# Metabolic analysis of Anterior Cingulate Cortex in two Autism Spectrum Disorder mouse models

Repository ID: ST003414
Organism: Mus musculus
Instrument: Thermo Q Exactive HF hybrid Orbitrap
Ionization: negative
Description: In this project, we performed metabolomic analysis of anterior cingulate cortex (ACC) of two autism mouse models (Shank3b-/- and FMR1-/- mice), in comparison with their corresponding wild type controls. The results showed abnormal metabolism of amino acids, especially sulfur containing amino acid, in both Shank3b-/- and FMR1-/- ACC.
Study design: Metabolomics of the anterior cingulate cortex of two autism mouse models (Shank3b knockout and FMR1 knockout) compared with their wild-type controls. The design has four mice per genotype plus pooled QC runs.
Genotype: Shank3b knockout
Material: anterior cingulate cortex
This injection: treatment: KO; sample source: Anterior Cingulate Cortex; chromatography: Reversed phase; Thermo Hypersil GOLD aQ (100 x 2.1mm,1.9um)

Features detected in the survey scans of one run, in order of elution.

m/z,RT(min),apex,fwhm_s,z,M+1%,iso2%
235.9122,8.95,1.3e5,4,-,-,-
115.9441,8.96,2.8e5,6,-,-,-
116.9520,8.96,2.0e5,9,-,-,-
160.9725,8.96,1.1e5,15,-,-,-
236.0406,8.96,1.8e5,8,-,-,-
1245.1893,8.96,1.2e5,5,-,-,-
264.9098,8.96,1.2e5,166,-,-,-
273.1286,8.97,3.6e5,4,1,14,-
185.1188,8.97,1.6e5,9,-,-,-
1090.5570,9.02,1.1e5,4,3,124,-
1154.0877,9.02,1.5e5,3,-,-,-
1185.0998,9.02,4.6e5,5,-,-,-
1185.3505,9.03,1.1e6,5,2,123,-
1153.3339,9.03,1.6e5,5,2,125,-
948.2790,9.03,1.4e5,3,-,-,-
235.9090,9.04,1.6e5,6,-,-,-
1186.8522,9.04,1.3e5,5,-,-,-
325.0939,9.04,1.2e5,4,-,-,-
1199.5801,9.04,1.1e5,5,2,95,-
115.8991,9.07,2.5e5,3,-,-,-
116.9066,9.07,1.9e5,3,-,-,-
115.9445,9.07,2.6e5,8,-,-,-
115.9161,9.07,1.2e5,3,-,-,-
160.9392,9.07,2.3e5,13,-,-,-
1152.9188,9.07,1.2e5,8,3,184,-
235.9119,9.09,1.2e5,4,-,-,-
1153.9181,9.10,1.6e5,9,-,-,-
115.8978,9.10,2.4e5,2,-,-,-
116.9053,9.10,1.8e5,2,-,-,-
138.0202,9.11,5.6e5,6,-,-,-
116.9518,9.12,1.9e5,6,-,-,-
236.0391,9.12,1.7e5,7,-,-,-
1076.8840,9.13,2.0e5,8,1,29,-
1110.5656,9.13,1.6e5,7,-,-,-
214.1455,9.14,3.5e5,4,-,-,-
1334.8608,9.14,2.0e5,3,-,-,-
1077.5522,9.14,1.3e5,8,-,-,-
1077.2180,9.14,2.0e5,7,-,-,-
1335.3630,9.14,1.2e5,5,-,-,-
462.1931,9.15,2.0e5,6,1,31,-
1110.8993,9.15,1.5e5,7,-,-,-
1076.5504,9.15,1.2e5,6,-,-,-
888.0676,9.15,2.5e5,5,3,83,-
383.9416,9.15,1.7e5,305,-,-,-
1111.2321,9.15,1.1e5,8,-,-,-
116.9311,9.16,1.9e5,2,-,-,-
236.0427,9.16,1.5e5,3,-,-,-
115.9443,9.17,2.5e5,2,-,-,-
116.9514,9.17,1.7e5,7,-,-,-
887.7349,9.17,1.7e5,4,-,-,-
115.8988,9.19,2.5e5,3,-,-,-
235.9126,9.21,1.1e5,2,-,-,-
115.9426,9.21,2.2e5,3,-,-,-
1034.5302,9.21,1.2e5,7,-,-,-
859.0567,9.22,2.4e5,5,3,93,-
115.8994,9.23,2.2e5,2,-,-,-
116.9070,9.23,1.6e5,2,-,-,-
858.7241,9.24,1.5e5,5,-,-,-
235.9095,9.25,1.6e5,3,-,-,-
115.9164,9.25,1.2e5,11,-,-,-
236.0368,9.26,1.5e5,4,-,-,-
115.9172,9.26,1.2e5,5,-,-,-
235.9881,9.28,1.2e5,10,-,-,-
160.9392,9.29,2.3e5,5,-,-,-
235.9109,9.29,1.5e5,6,-,-,-
843.0403,9.29,1.4e5,4,3,112,-
1082.8679,9.29,1.1e5,5,-,-,-
115.8988,9.30,2.5e5,4,-,-,-
384.9393,9.30,1.5e5,322,-,-,-
651.6638,9.31,1.8e5,5,3,109,-
988.1627,9.31,1.7e5,5,-,-,-
978.5008,9.31,3.0e5,4,2,64,-
986.8263,9.31,3.9e5,5,3,158,-
977.9994,9.33,3.0e5,4,-,-,-
116.9309,9.33,1.8e5,2,1,14,-
115.9231,9.33,2.6e5,2,-,-,-
116.9525,9.33,1.7e5,5,-,-,-
1153.9142,9.33,1.3e5,1,-,-,-
116.9068,9.35,1.6e5,7,-,-,-
1182.8497,9.35,3.9e5,5,-,-,-
1183.6025,9.35,1.7e5,6,-,-,-
1182.5994,9.36,3.4e5,5,2,112,-
1183.3509,9.36,2.6e5,5,-,-,-
144.0460,9.37,3.3e5,6,1,8,-
236.0422,9.37,1.6e5,5,-,-,-
1182.3492,9.37,1.2e5,5,-,-,-
160.9392,9.37,2.0e5,4,-,-,-
115.9162,9.41,1.3e5,6,-,-,-
159.1032,9.42,1.6e5,6,-,-,-
115.9167,9.43,1.4e5,4,-,-,-
1232.6279,9.43,3.4e5,4,2,124,-
115.9231,9.43,2.6e5,3,-,-,-
1233.3802,9.43,2.6e5,4,-,-,-
116.9310,9.43,1.8e5,3,-,-,-
235.9085,9.43,1.6e5,28,-,-,-
1232.8789,9.44,4.0e5,5,1,28,-
185.1552,9.44,1.3e5,647,-,-,-
235.9601,9.45,1.1e5,13,-,-,-
1232.3778,9.45,1.6e5,4,-,-,-
1109.8651,9.45,1.1e5,4,1,54,-
235.9059,9.50,1.3e5,2,-,-,-
115.9163,9.50,1.2e5,5,-,-,-
115.9430,9.52,2.7e5,4,-,-,-
116.9511,9.52,1.9e5,4,-,-,-
235.9881,9.52,1.1e5,8,-,-,-
885.7862,9.53,1.2e5,2,-,-,-
115.8996,9.53,2.3e5,2,-,-,-
851.4856,9.53,1.2e5,2,-,-,-
737.8211,9.55,1.2e5,3,-,-,-
962.7676,9.55,1.1e5,6,-,-,-
116.9058,9.55,1.9e5,18,-,-,-
851.3318,9.56,2.1e5,4,-,-,-
885.8264,9.56,1.7e5,3,-,-,-
737.8858,9.56,1.3e5,7,-,-,-
922.5668,9.57,2.6e5,3,-,-,-
116.9308,9.57,2.3e5,9,-,-,-
851.5630,9.57,2.3e5,3,-,-,-
737.7546,9.57,1.1e5,7,-,-,-
115.9442,9.57,2.9e5,7,-,-,-
116.9518,9.57,1.9e5,17,-,-,-
922.3611,9.57,1.7e5,4,-,-,-
763.2613,9.57,1.5e5,3,-,-,-
1006.5746,9.57,1.3e5,4,-,-,-
962.5477,9.57,1.2e5,6,-,-,-
922.6101,9.58,2.2e5,2,-,-,-
885.3831,9.58,1.9e5,3,-,-,-
885.7452,9.58,1.8e5,3,-,-,-
152.0196,9.58,1.6e5,183,-,-,-
790.6291,9.58,2.3e5,2,-,-,-
790.6662,9.58,1.3e5,6,-,-,-
160.9725,9.58,1.1e5,15,-,-,-
922.6947,9.59,2.2e5,3,-,-,-
885.4231,9.59,1.5e5,5,-,-,-
851.5250,9.59,2.7e5,6,-,-,-
820.0612,9.59,2.6e5,2,-,-,-
962.6393,9.59,2.5e5,4,-,-,-
763.3324,9.59,2.2e5,2,-,-,-
819.9109,9.59,2.0e5,6,-,-,-
851.6416,9.59,1.9e5,1,-,-,-
885.8661,9.59,1.9e5,2,-,-,-
790.4862,9.59,1.7e5,3,-,-,-
820.1346,9.59,1.1e5,4,-,-,-
885.5842,9.60,3.1e5,2,-,-,-
790.5221,9.60,2.5e5,2,-,-,-
115.9230,9.60,3.4e5,6,-,-,-
885.6246,9.60,3.1e5,3,-,-,-
922.4850,9.60,3.0e5,3,-,-,-
160.9392,9.60,2.5e5,13,-,-,-
819.9854,9.60,1.8e5,3,-,-,-
115.9260,9.60,1.7e5,8,-,-,-
885.4646,9.60,1.5e5,3,-,-,-
1006.3490,9.60,1.2e5,5,-,-,-
267.0144,9.60,1.1e5,9,-,-,-
922.5279,9.61,2.2e5,5,-,-,-
885.5449,9.61,1.9e5,7,-,-,-
922.4001,9.61,1.9e5,4,-,-,-
850.7918,9.61,1.1e5,1,-,-,-
962.8113,9.61,1.6e5,6,-,-,-
819.7259,9.61,1.5e5,3,-,-,-
790.0201,9.61,1.1e5,4,-,-,-
885.6662,9.62,2.7e5,5,-,-,-
851.4866,9.62,2.5e5,7,-,-,-
907.2406,9.62,1.9e5,5,-,-,-
884.9458,9.62,1.5e5,1,-,-,-
1134.0524,9.62,4.1e5,5,1,20,-
819.8749,9.62,2.2e5,4,-,-,-
851.6009,9.62,2.1e5,7,-,-,-
906.8403,9.62,1.9e5,5,-,-,-
1006.4854,9.62,1.9e5,2,-,-,-
790.5945,9.62,1.4e5,7,-,-,-
962.8978,9.62,1.2e5,5,-,-,-
851.4103,9.62,1.2e5,10,-,-,-
907.4410,9.62,1.2e5,5,-,-,-
819.9481,9.63,3.9e5,1,-,-,-
820.0229,9.63,2.4e5,3,-,-,-
922.4442,9.63,2.1e5,3,-,-,-
962.5917,9.63,1.3e5,5,-,-,-
790.8084,9.63,1.2e5,6,-,-,-
1133.8021,9.63,3.8e5,5,2,90,-
790.7017,9.63,2.5e5,3,-,-,-
885.5047,9.63,2.4e5,10,-,-,-
851.4475,9.63,2.2e5,5,-,-,-
790.5587,9.63,2.0e5,1,-,-,-
851.3687,9.63,2.0e5,4,-,-,-
1133.5523,9.63,1.7e5,6,-,-,-
793.5209,9.63,1.7e5,3,-,-,-
1006.6223,9.63,1.2e5,2,-,-,-
819.4281,9.63,1.1e5,2,-,-,-
1134.5533,9.64,2.7e5,4,-,-,-
922.7347,9.64,1.5e5,6,-,-,-
962.8538,9.64,1.2e5,5,-,-,-
885.7074,9.64,3.4e5,2,-,-,-
907.0399,9.64,1.8e5,7,-,-,-
763.1596,9.64,1.1e5,2,-,-,-
854.5600,9.64,1.1e5,4,-,-,-
460.1775,9.65,2.3e5,4,-,-,-
225.0084,9.65,2.3e5,4,-,-,-
235.0401,9.65,1.8e5,8,-,-,-
1488.7276,9.65,1.6e5,4,-,-,-
922.6506,9.65,1.5e5,8,-,-,-
